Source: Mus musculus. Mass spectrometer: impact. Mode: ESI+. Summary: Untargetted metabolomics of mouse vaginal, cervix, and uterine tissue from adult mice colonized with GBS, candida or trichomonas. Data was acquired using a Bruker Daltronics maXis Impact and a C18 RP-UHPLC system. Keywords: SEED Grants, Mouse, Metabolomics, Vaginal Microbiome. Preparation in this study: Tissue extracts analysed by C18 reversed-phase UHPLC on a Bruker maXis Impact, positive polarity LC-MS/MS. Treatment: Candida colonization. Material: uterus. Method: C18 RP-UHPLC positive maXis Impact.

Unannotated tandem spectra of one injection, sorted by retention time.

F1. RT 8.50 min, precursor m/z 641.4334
s (> 30 %)	641.4363
w (≤ 5 %)	184.0713 390.8568 639.3856 639.4265

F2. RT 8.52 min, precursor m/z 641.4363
s (> 30 %)	641.4367
w (≤ 5 %)	322.8641 430.8476 460.8107 558.7753

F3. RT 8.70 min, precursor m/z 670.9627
s (> 30 %)	670.9623
m (5–30 %)	184.0715 283.2617 284.2633 311.2940 668.6182 669.4463

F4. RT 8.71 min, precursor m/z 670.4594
s (> 30 %)	670.4602
m (5–30 %)	283.2654 311.2969 668.6156
w (≤ 5 %)	184.0724 284.2668 312.2909

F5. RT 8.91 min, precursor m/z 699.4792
s (> 30 %)	184.0723 311.2941 699.4794
m (5–30 %)	158.9648 226.9516 312.2987 339.2890 696.6456 697.6572
w (≤ 5 %)	674.7816

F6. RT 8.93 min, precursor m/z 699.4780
s (> 30 %)	311.2948 699.4787
m (5–30 %)	184.0726 226.9527 312.2966 339.2888 696.6531 697.6583
w (≤ 5 %)	90.9738 313.2988 340.2938 490.8159

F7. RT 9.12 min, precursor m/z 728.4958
s (> 30 %)	728.5002
m (5–30 %)	146.9803 184.0733 337.2737 339.2936 340.2906 542.4933 666.4863 725.8386
w (≤ 5 %)	95.0864 117.0910 121.0993 164.0095 362.2773 543.4902 550.7737 618.7649 667.4859 668.5004 725.5268 726.1730

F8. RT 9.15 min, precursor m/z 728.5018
s (> 30 %)	728.4982
m (5–30 %)	146.9832 184.0753 337.2711 339.2909 550.7833 666.4904 668.5009 725.5216
w (≤ 5 %)	97.0987 361.2720 362.2827 542.4915 544.4999 618.7629 725.8384 726.1680

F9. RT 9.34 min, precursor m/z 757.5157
s (> 30 %)	184.0725 757.5214
w (≤ 5 %)	146.9786 185.0756 207.1295 226.9475

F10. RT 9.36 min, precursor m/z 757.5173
s (> 30 %)	184.0722 757.5192
w (≤ 5 %)	146.9830 573.4774 695.4421 696.4582

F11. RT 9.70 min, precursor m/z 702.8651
s (> 30 %)	226.9510
m (5–30 %)	90.9758 158.9629 184.0714 362.9237 430.9172
w (≤ 5 %)	658.7552

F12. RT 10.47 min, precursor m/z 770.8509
s (> 30 %)	226.9517
m (5–30 %)	90.9757 158.9639 294.9393 362.9277 430.9113
w (≤ 5 %)	227.9577 265.9624 627.5371 731.4993 750.8391 768.5798
